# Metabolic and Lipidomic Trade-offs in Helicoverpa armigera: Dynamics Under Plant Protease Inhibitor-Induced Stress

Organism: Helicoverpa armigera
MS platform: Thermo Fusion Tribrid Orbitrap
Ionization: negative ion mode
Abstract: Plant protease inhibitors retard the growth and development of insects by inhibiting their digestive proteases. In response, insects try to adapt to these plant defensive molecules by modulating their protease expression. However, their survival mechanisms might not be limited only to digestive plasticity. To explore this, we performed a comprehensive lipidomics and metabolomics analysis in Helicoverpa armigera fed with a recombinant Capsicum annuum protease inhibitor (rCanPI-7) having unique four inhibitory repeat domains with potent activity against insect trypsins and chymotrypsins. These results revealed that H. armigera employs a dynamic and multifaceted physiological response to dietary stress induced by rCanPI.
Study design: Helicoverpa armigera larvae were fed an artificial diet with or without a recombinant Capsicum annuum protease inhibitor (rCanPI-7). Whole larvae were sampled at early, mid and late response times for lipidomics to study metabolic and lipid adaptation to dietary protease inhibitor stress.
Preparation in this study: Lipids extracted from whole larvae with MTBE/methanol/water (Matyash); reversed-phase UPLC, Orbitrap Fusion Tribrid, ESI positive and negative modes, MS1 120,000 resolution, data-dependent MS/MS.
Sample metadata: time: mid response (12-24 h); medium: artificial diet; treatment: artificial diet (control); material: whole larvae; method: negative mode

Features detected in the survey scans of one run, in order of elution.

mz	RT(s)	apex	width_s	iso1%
716.2810	132	3.7e4	11	-
622.2908	132	3.2e4	7	-
500.2795	132	2.5e4	18	44
1057.6507	132	1.9e4	11	70
648.2943	134	7.9e4	16	26
694.2908	134	7.4e4	14	32
564.2879	134	6.8e4	12	53
608.3577	134	5.8e4	12	-
844.5193	134	5.4e4	9	69
814.5626	134	5.3e4	7	40
969.5968	134	3.4e4	7	54
993.5983	134	3.1e4	11	64
616.3047	134	2.9e4	19	-
616.2927	134	2.7e4	7	-
578.3106	134	2.4e4	14	-
900.6103	134	2.2e4	9	-
606.3417	134	2.1e4	12	-
710.2632	134	1.8e4	19	-
338.1977	134	1.6e4	30	-
679.3147	134	1.6e4	7	-
1167.6258	134	1.5e4	11	77
673.3962	134	1.5e4	12	-
410.3279	134	1.4e4	11	-
802.4726	134	1.4e4	16	75
563.9936	134	1.4e4	12	-
465.3240	134	1.4e4	12	-
1046.6529	134	1.3e4	9	-
1081.6496	134	1.1e4	7	-
712.2635	134	1.1e4	7	-
505.2956	134	1.1e4	11	-
476.3126	136	8.3e4	12	23
476.2413	136	4.7e4	7	-
476.3240	136	3.8e4	19	-
477.2493	136	2.9e4	21	-
619.4228	136	2.9e4	32	62
476.2296	136	2.7e4	14	-
858.5650	136	2.6e4	12	48
1073.6381	136	2.2e4	16	76
678.3112	136	2.1e4	37	-
560.2439	136	2.0e4	7	-
438.2634	136	1.8e4	35	37
572.3103	136	1.6e4	11	-
476.1708	136	1.4e4	9	-
1015.6032	136	1.2e4	14	-
1116.6406	138	4.8e4	11	77
564.3969	138	3.4e4	19	27
568.3246	138	2.4e4	23	-
613.3407	138	1.5e4	18	-
636.3529	138	1.4e4	11	-
1079.5757	138	1.3e4	14	53
1045.6513	138	1.0e4	12	-
621.2022	138	9.1e3	35	-
560.3753	139	4.9e4	11	-
565.3641	139	4.4e4	21	-
564.3825	139	4.0e4	21	-
631.3493	139	3.7e4	14	35
479.3821	139	3.5e4	12	-
473.2101	139	3.4e4	11	-
816.5798	139	3.4e4	14	51
594.3446	139	2.2e4	19	-
770.4654	139	1.7e4	23	-
599.3244	139	1.6e4	12	-
997.5593	139	1.6e4	18	72
590.2600	139	1.5e4	39	-
575.1968	139	1.4e4	9	-
677.3917	139	1.4e4	14	-
561.3600	139	1.3e4	12	-
1125.5729	139	1.3e4	32	-
609.3635	139	1.3e4	21	-
622.2093	139	1.2e4	35	-
951.5501	139	1.1e4	18	-
649.3250	139	1.0e4	12	-
888.6122	139	9.6e3	21	-
617.3069	139	9.5e3	14	-
1041.6204	141	7.3e4	25	61
602.3211	141	3.1e4	12	-
483.2733	141	2.8e4	32	29
564.4212	141	2.5e4	7	-
846.5652	141	2.2e4	16	55
576.2050	141	2.1e4	32	-
1074.5939	141	2.1e4	19	60
564.2415	141	2.0e4	9	-
476.3487	141	1.9e4	9	-
476.2115	141	1.8e4	11	-
578.3124	141	1.5e4	18	-
476.1778	143	1.2e4	16	-
476.2219	143	1.2e4	28	-
999.5734	145	5.2e4	25	57
777.5779	145	1.7e4	9	-
614.3465	145	1.4e4	21	50
508.2785	145	9.7e3	28	-
476.2493	147	7.6e4	23	-
485.2628	147	6.7e4	34	-
468.3360	147	5.6e4	12	31
407.2738	147	5.5e4	14	-
507.2177	147	5.1e4	12	25
407.2681	147	4.4e4	7	-
485.2605	147	4.1e4	12	-
567.2727	147	3.3e4	12	41
426.2698	147	3.0e4	14	41
564.2791	147	2.9e4	18	-
930.5868	147	2.1e4	16	44
537.2522	147	1.4e4	28	-
543.3298	147	1.2e4	12	-
701.4778	147	1.1e4	12	-
409.7407	147	1.1e4	9	-
600.3155	147	1.0e4	27	-
503.3268	147	1.0e4	14	-
470.2603	147	9.7e3	25	-
596.3358	148	7.7e4	18	38
783.5369	148	7.1e4	12	47
906.5625	148	5.9e4	21	49
1004.6193	148	5.8e4	18	61
962.5722	148	5.3e4	20	47
994.6157	148	4.4e4	21	-
476.3183	148	4.2e4	25	-
408.3100	148	3.7e4	16	-
492.3094	148	3.6e4	12	39
533.3376	148	2.8e4	16	44
521.2866	148	2.4e4	11	-
479.3739	148	1.8e4	19	-
473.2189	148	1.8e4	18	-
733.4868	148	1.7e4	9	-
607.2412	148	1.6e4	44	-
580.3358	148	1.5e4	12	-
393.2769	148	1.5e4	21	-
404.8698	148	1.2e4	9	-
594.2283	148	1.1e4	12	-
522.3069	148	1.0e4	21	-
599.3617	148	1.0e4	21	-
477.3019	150	5.0e4	27	-
469.2509	150	1.3e4	36	-
407.3270	150	1.2e4	14	-
530.3363	150	9.2e3	18	-
552.2184	152	3.5e4	18	25
407.3180	152	3.4e4	12	-
779.4691	152	1.9e4	14	-
491.2551	152	1.4e4	25	-
485.3161	152	1.3e4	18	-
837.5755	152	1.3e4	14	-
536.2200	152	1.3e4	18	-
525.2924	152	1.1e4	32	-
397.2967	152	9.9e3	46	-
1062.6026	154	1.4e4	28	-
476.3537	154	9.7e3	14	-
479.3841	155	1.9e4	18	-
464.2798	157	3.7e4	27	-
284.2238	157	2.2e4	14	-
337.2062	157	1.6e4	20	-
574.2566	157	1.3e4	43	-
1021.5539	157	1.2e4	25	-
975.5496	159	7.3e4	32	53
504.2738	159	1.9e4	18	36
536.2995	159	1.4e4	23	-
585.3064	159	1.3e4	16	-
1053.5731	159	9.7e3	35	51
343.2859	161	5.8e4	14	21
1131.5888	161	5.7e4	23	51
606.2373	161	4.8e4	41	-
816.5781	161	1.7e4	14	-
974.5497	161	1.5e4	27	-
1111.5233	161	1.4e4	16	55
658.3275	161	1.3e4	36	-
686.3961	161	1.3e4	32	-
1193.5601	161	1.0e4	21	52
1043.5365	163	2.8e4	23	49
506.2904	163	2.0e4	12	-
1199.5759	163	1.9e4	18	-
431.3168	163	1.8e4	16	-
417.2863	163	1.7e4	18	26
857.5730	163	1.5e4	16	-
419.3021	163	1.1e4	23	-
623.2934	163	1.1e4	23	-
522.3083	163	9.5e3	20	-
560.2449	164	3.4e4	37	-
620.3383	164	1.9e4	20	-
590.3166	164	1.7e4	32	-
684.2923	164	1.1e4	18	-
596.2391	164	9.6e3	16	-
395.2919	166	7.3e4	18	27
608.3276	166	6.5e4	21	34
604.3318	166	4.7e4	20	40
612.3297	166	2.8e4	20	-
716.2814	166	2.4e4	23	35
830.2652	166	2.2e4	23	33
733.4184	166	2.0e4	16	-
696.2158	166	1.6e4	21	-
486.2642	166	1.3e4	18	-
381.3016	166	1.1e4	32	-
590.2724	166	1.1e4	32	-
485.2505	166	1.0e4	16	-
465.2818	166	1.0e4	25	-
510.2833	166	9.6e3	28	-
768.2944	168	8.1e4	18	38
748.2293	168	4.5e4	16	31
836.2820	168	3.9e4	14	42
622.3427	168	3.8e4	30	41
520.3044	168	3.6e4	18	29
590.3474	168	3.5e4	28	38
622.2905	168	3.3e4	21	-
